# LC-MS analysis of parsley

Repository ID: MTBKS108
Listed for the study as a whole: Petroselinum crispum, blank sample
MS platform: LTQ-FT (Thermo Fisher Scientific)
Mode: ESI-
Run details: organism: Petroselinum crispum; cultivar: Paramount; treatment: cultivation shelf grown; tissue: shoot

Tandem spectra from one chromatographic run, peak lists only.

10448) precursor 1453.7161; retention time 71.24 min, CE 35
mz,intensity
640.1261,7
1209.1150,8
1219.0100,9
1275.3052,13
1279.7632,5
1285.2773,5
1289.6489,15
1295.4834,86
1296.4288,5
1300.2200,29
1310.1534,26
1318.3340,8
1327.7126,6
1329.2502,4
1350.7037,15
1355.2855,11
1356.3578,5
1362.2211,5
1400.7291,6
1409.8950,11
1416.8793,7
1418.7627,21
1419.9324,4
1420.7333,10
1422.7563,39
1424.4897,42
1427.3369,13
1428.7982,100
1432.9969,75
1438.8490,34

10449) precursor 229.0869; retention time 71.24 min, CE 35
mz,intensity
173.9729,100
185.1033,6
211.0182,4

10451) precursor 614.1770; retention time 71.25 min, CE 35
mz,intensity
200.8568,10
203.0171,6
258.2503,26
261.1043,9
295.2596,6
329.3137,14
341.3538,19
354.6959,11
360.8595,10
375.3832,12
418.1679,7
433.1199,7
448.0414,7
469.4188,20
477.5085,47
493.3489,28
498.0133,11
511.3755,18
512.5544,15
529.4145,7
532.2009,17
537.4626,13
550.6517,16
555.2111,19
557.4273,13
565.3422,8
568.0464,17
570.3309,5
577.1249,20
578.4573,8
581.4872,17
584.1467,13
591.6191,14
595.5670,20
596.4103,100
598.2061,17

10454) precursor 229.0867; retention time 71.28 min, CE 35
mz,intensity
173.9752,100
185.0747,4

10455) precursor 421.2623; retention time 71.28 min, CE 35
mz,intensity
231.8595,7
243.0632,10
255.2665,5
321.0574,9
329.3680,4
337.0595,15
339.3502,32
343.3492,6
348.0799,5
357.4145,100
359.0815,5
375.0980,57
377.2609,17
385.3114,8
403.3499,32
404.0254,11
413.0502,7

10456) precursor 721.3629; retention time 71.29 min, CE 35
mz,intensity
392.2936,11
398.1329,15
465.3552,4
572.3736,9
576.7441,9
675.2969,42
676.2806,100
679.2001,10
684.4844,9
690.9621,12

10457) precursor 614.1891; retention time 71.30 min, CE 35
mz,intensity
198.1507,12
200.9898,14
205.2617,10
243.1749,39
316.9048,27
335.9113,21
387.0470,33
389.2167,38
430.2684,10
431.4891,26
434.4688,12
441.4140,12
444.5349,45
455.4028,8
457.1689,15
465.4612,18
466.3546,14
469.3033,14
473.4360,11
507.3095,10
513.3089,30
538.6695,13
551.0980,11
553.8228,15
557.7486,54
559.2744,13
568.0871,23
569.1961,44
572.3370,11
577.5773,11
583.4857,8
587.1130,12
595.4935,100
596.5530,24
598.3054,13
605.8389,30

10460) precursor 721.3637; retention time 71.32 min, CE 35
mz,intensity
397.3672,11
471.2808,9
560.4045,4
675.3905,96
676.2468,100
677.1933,6
685.4309,4
700.6325,5
704.6259,12

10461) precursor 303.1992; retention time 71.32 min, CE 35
mz,intensity
285.2183,100

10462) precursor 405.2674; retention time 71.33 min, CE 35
mz,intensity
341.4224,33
359.2012,100
377.3167,6
387.3334,7

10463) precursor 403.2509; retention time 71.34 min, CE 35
mz,intensity
205.2619,4
219.0845,5
279.0229,5
289.2688,4
329.2504,4
339.2831,54
343.2269,4
357.1487,100
359.1378,15
363.9173,14
367.3531,5
385.1229,36
388.2199,5

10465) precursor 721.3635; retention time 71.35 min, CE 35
mz,intensity
284.2690,5
307.0333,4
398.2416,20
399.1272,9
401.2429,8
472.4050,6
590.5370,6
660.5516,6
675.3013,22
676.2634,100
677.2983,74
679.1961,10
700.8690,5
703.3138,7
704.3378,5
709.0556,5

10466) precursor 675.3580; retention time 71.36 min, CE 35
mz,intensity
235.0811,9
277.2749,5
305.1227,8
397.1990,100
415.2965,33
657.2742,12

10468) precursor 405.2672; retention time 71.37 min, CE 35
mz,intensity
341.3065,29
359.2913,100
361.1864,4
387.2336,7

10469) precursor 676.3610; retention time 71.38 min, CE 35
mz,intensity
235.2168,14
305.0882,8
397.2660,88
398.2840,100
415.3380,48
416.2944,19
524.0510,5
540.7138,5
600.2891,4
608.2317,11
629.9393,5
644.1520,10
658.2565,6

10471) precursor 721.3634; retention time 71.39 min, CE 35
mz,intensity
398.3027,5
565.2694,4
621.1382,12
675.4720,18
676.2615,100
677.3141,46

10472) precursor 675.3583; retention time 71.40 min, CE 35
mz,intensity
235.0289,5
287.1524,5
305.2402,6
397.1804,100
415.3024,36

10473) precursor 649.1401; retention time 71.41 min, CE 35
mz,intensity
602.6295,5
605.2795,100
631.0460,6

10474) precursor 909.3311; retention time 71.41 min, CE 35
mz,intensity
711.4634,7
712.3542,9
713.3898,54
727.3787,20
733.3670,17
755.4412,4
767.4387,24
861.4577,83
873.3943,16
891.3515,100

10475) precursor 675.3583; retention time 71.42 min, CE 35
mz,intensity
235.1610,7
286.9370,18
304.9973,4
306.1751,5
397.1667,100
398.1943,96
415.2304,60
416.2809,24
614.0878,4
658.4500,4

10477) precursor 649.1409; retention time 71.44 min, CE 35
mz,intensity
397.2903,9
588.4724,4
605.2241,100
630.8649,6
631.5054,7

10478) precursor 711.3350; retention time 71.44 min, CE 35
mz,intensity
397.1290,100
415.2029,39
675.2263,42

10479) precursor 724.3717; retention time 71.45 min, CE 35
mz,intensity
399.1512,5
400.3785,8
463.4959,13
496.3476,5
524.0559,11
530.2394,5
627.4984,7
649.4675,5
664.7050,8
675.0082,12
676.4113,31
677.3195,63
678.4204,100
679.6208,16
680.2997,11
688.5146,9
706.9892,9

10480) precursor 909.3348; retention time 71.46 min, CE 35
mz,intensity
712.7007,18
713.4734,55
727.2613,25
733.3950,14
767.3650,28
825.4010,5
861.3947,96
873.4376,10
891.3846,100

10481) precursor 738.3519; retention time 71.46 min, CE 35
mz,intensity
312.2405,17
345.4270,21
393.1811,21
402.1962,78
429.3328,12
442.9062,28
480.7347,64
525.9573,33
547.4651,22
557.0507,54
576.5770,25
583.2902,18
620.8766,75
631.1121,39
652.1312,43
662.2727,21
678.5706,30
692.4567,41
696.2803,100
706.2397,9
719.9850,15
721.0759,33
723.1752,23

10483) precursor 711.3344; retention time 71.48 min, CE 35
mz,intensity
277.2917,5
397.2187,100
415.1719,35
675.0457,34
693.3768,8

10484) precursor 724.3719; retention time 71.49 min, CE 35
mz,intensity
399.0173,8
400.4590,4
448.9505,4
524.2081,7
661.9373,4
673.4525,10
675.0847,10
676.1445,12
677.2206,38
678.3233,100

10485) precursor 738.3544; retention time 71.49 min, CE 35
mz,intensity
282.3326,22
391.4229,34
400.3408,42
401.3624,62
402.3190,70
423.1666,7
548.7662,37
551.3198,11
556.6387,32
565.4821,25
576.2732,36
581.4067,28
610.2494,16
622.2882,7
626.4652,45
638.0440,7
648.2478,51
658.3617,8
675.3284,11
676.4144,11
695.2918,7
696.2518,27
704.1493,12
706.4645,6
709.6673,29
711.2151,100
720.6081,58

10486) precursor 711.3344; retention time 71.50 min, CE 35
mz,intensity
235.0912,10
277.0512,6
280.3159,6
287.1472,6
323.0373,7
397.1568,100
398.2216,54
415.2110,34
416.2941,10
505.2528,4
666.1901,7
675.2319,42
676.2690,18
693.3166,6
694.4753,7

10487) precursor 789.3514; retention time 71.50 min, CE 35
mz,intensity
395.2844,7
457.0735,11
458.3112,40
459.2968,19
521.3622,27
548.1606,6
554.2290,8
571.2313,5
586.0203,10
607.5322,5
617.2645,18
619.8948,7
626.4601,7
669.5651,4
678.0403,28
689.1625,11
695.5092,20
699.5613,30
723.0196,5
727.2678,6
731.5690,20
739.6361,19
743.1823,100
744.0284,13
745.0796,27
746.9069,10
750.4050,25
751.7830,6
753.5714,13
759.2613,13
770.4902,23
771.2623,15
771.8787,9
776.8959,6

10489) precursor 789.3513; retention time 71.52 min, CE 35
mz,intensity
305.3008,4
447.5463,6
458.2358,62
459.4105,8
460.9879,19
529.2966,6
538.4479,4
551.4866,10
553.1529,14
597.3688,11
610.5446,9
661.2434,12
681.1739,9
699.5530,5
717.4868,7
721.6004,4
725.6246,8
729.4023,6
743.2783,100
745.3389,7
751.6123,6
753.5099,7
771.2631,8

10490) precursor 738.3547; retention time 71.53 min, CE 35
mz,intensity
226.8537,49
267.0257,68
285.1413,15
323.3691,14
325.2490,16
339.1135,20
397.4689,27
401.4747,100
402.2244,25
415.0544,13
427.1190,52
447.3557,15
461.0880,17
485.3887,30
503.2511,15
507.5575,17
519.2207,50
521.1796,24
539.5925,29
562.4817,11
564.3712,22
611.5020,61
631.2450,36
676.2122,12
677.6498,51
693.4431,10
695.6404,9
721.4949,63
725.0806,37

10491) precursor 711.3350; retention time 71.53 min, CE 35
mz,intensity
323.1458,7
325.1777,4
339.0867,7
397.1434,100
398.2478,23
399.3934,8
415.2443,42
416.1766,10
501.1324,6
519.2838,5
537.3872,17
567.2656,4
668.5452,4
675.2700,40
676.3265,46
677.3064,12
695.5093,6

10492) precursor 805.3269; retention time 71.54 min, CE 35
mz,intensity
277.2271,6
366.2214,10
533.5964,7
666.1248,14
675.2269,54
684.6746,7
720.9725,34
729.4019,4
748.2648,5
758.8452,100
759.9807,14
761.4878,9
769.6522,15
786.3162,4

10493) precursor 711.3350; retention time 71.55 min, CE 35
mz,intensity
235.1685,4
287.1021,4
397.2439,100
398.1064,32
415.1893,34
416.1557,13
675.0045,28
675.9042,15

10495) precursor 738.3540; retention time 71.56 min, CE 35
mz,intensity
284.1743,10
310.1025,10
311.1658,16
311.9069,4
345.2448,8
401.0011,11
402.9258,100
431.2347,8
439.2912,15
445.2593,34
449.2354,36
455.3852,10
514.8303,27
524.7466,20
536.2038,17
544.8123,8
559.4621,5
563.2172,20
577.8239,13
597.5142,22
615.0284,18
639.4860,43
659.1537,9
667.6942,9
670.9251,5
680.8454,5
692.9256,12
695.6409,40
697.5661,45
703.4653,9
707.4781,21
709.3486,4
711.2097,27
711.8153,7
721.2903,20

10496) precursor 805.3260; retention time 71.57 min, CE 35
mz,intensity
473.9596,4
675.2390,27
721.2222,20
758.9575,100
761.8284,6
786.2853,8
787.3918,7

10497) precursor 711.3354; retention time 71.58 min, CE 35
mz,intensity
235.1820,9
397.2936,100
398.3671,26
399.2083,11
415.2752,27
416.2328,7
417.3501,7
435.3085,5
519.3591,4
532.5125,4
537.3013,24
551.1380,6
675.1622,25
676.2009,21
677.2875,11
695.2466,6

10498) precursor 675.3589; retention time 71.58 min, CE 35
mz,intensity
235.1514,5
305.1289,4
307.2221,10
397.2632,69
398.1954,100
399.2197,86
415.1781,17
416.2880,30
417.3391,39
478.8923,5
581.1525,4
645.2879,4
659.5883,6

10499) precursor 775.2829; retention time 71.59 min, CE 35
mz,intensity
595.3718,6
622.7552,4
677.4887,5
689.5610,4
728.3152,6
729.5534,100
731.4920,7
